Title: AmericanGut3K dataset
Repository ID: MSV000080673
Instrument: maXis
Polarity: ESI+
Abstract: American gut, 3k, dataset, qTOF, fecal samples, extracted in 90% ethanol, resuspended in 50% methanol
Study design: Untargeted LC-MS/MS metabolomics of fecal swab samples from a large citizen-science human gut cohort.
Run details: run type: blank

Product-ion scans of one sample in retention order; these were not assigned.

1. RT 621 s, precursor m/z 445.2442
#m/z | Relative
161.0229 | 3
276.9553 | 4
299.1378 | 4
309.1026 | 3
309.9179 | 3
341.1828 | 6
360.6938 | 4
372.3166 | 2
385.1740 | 7
398.9857 | 3
399.2460 | 8
400.2358 | 7
401.2491 | 3
443.3006 | 23
443.3299 | 15
445.2397 | 100

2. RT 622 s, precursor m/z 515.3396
#m/z | Relative
81.0285 | 52
84.0814 | 82
130.1103 | 57
133.0779 | 55
150.1007 | 72
251.1334 | 90
283.1739 | 45
327.1418 | 82
348.2666 | 50
369.0538 | 100
378.2845 | 47
380.9883 | 45
411.1665 | 42
445.1928 | 88
511.4286 | 57
512.4427 | 62
512.4963 | 62
513.3406 | 40
513.4988 | 45

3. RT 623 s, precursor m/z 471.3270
#m/z | Relative
175.1001 | 8
277.0384 | 4
283.1504 | 9
343.8189 | 6
385.2182 | 8
409.2949 | 4
415.1228 | 4
427.2338 | 5
453.3416 | 4
467.4469 | 5
468.9708 | 7
469.1961 | 5
469.2364 | 8
471.3295 | 100

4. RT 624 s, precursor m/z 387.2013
#m/z | Relative
217.0068 | 5
341.1927 | 5
385.2575 | 23
387.1981 | 100

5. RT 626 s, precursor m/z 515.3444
#m/z | Relative
256.2654 | 96
274.2435 | 88
386.9773 | 88
427.2600 | 100
469.1276 | 88
470.3232 | 84
512.4946 | 76
513.4161 | 100
513.4984 | 68

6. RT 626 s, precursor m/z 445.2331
#m/z | Relative
255.1415 | 4
317.1808 | 4
318.9930 | 4
375.2027 | 3
399.2415 | 12
400.2447 | 7
443.2995 | 20
443.3308 | 17
445.2396 | 100

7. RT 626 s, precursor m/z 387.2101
#m/z | Relative
184.8877 | 15
283.1595 | 27
341.1928 | 59
385.2196 | 13
385.2520 | 100
385.3007 | 34
385.3462 | 14

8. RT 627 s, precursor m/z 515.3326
#m/z | Relative
84.0770 | 95
200.0545 | 72
256.2673 | 85
274.1311 | 58
283.1646 | 50
284.2641 | 53
302.9604 | 65
312.9060 | 50
321.0409 | 75
327.1096 | 40
411.2685 | 100
415.2365 | 43
450.9954 | 53
469.3082 | 43
471.3098 | 95
484.0512 | 70
495.3175 | 60
513.2839 | 40
513.3441 | 40

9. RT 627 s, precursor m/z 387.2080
#m/z | Relative
215.1449 | 10
283.1483 | 9
286.9678 | 11
323.9651 | 9
341.1922 | 55
342.1806 | 10
366.9672 | 12
384.7238 | 9
385.2525 | 100
385.2930 | 38
385.3913 | 9

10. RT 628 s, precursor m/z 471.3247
#m/z | Relative
183.0575 | 6
291.2733 | 6
304.9710 | 7
346.0202 | 5
469.2255 | 4
471.3313 | 100

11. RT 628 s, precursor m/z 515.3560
#m/z | Relative
170.1314 | 4
176.1446 | 4
256.2617 | 3
280.7148 | 4
283.2566 | 5
284.2797 | 8
295.7841 | 4
412.2791 | 3
415.2517 | 4
427.2601 | 3
446.2317 | 3
449.1987 | 3
450.9624 | 3
467.1451 | 3
473.5102 | 3
512.4793 | 3
512.9570 | 3
513.3379 | 6
513.3809 | 10
513.5145 | 4
515.3551 | 100

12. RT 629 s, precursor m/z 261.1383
#m/z | Relative
90.9771 | 100
165.9707 | 97
175.0655 | 76

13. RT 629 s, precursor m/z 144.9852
#m/z | Relative
103.9516 | 8
117.9752 | 3
121.9656 | 100
123.9335 | 6
131.9603 | 40
132.9545 | 3

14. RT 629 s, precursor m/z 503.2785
#m/z | Relative
145.0646 | 3
167.0082 | 3
276.2665 | 4
310.1416 | 3
353.2169 | 3
399.2328 | 6
413.3820 | 3
416.9882 | 3
437.1799 | 3
457.2690 | 8
458.2759 | 7
497.9980 | 3
500.3673 | 3
501.2907 | 5
501.3383 | 10
501.3796 | 8
503.2812 | 100

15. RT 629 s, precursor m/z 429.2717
#m/z | Relative
143.0528 | 9
208.9917 | 5
333.2815 | 7
369.1144 | 5
380.9542 | 5
427.1615 | 5
427.3032 | 100

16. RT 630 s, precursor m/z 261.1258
#m/z | Relative
92.9782 | 46
190.8950 | 100

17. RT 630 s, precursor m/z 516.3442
#m/z | Relative
190.9418 | 86
259.0866 | 72
266.2900 | 72
304.9812 | 50
317.2998 | 97
349.9391 | 56
369.2176 | 56
378.9947 | 44
423.2000 | 47
469.3135 | 97
469.3450 | 69
487.1951 | 61
493.7966 | 72
497.2754 | 100
503.2299 | 78
513.3935 | 89
513.4702 | 64
514.3876 | 50

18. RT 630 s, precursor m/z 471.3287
#m/z | Relative
115.0731 | 12
160.9632 | 9
368.6599 | 6
369.1837 | 4
441.4283 | 4
468.3991 | 5
469.3240 | 11
471.3276 | 100
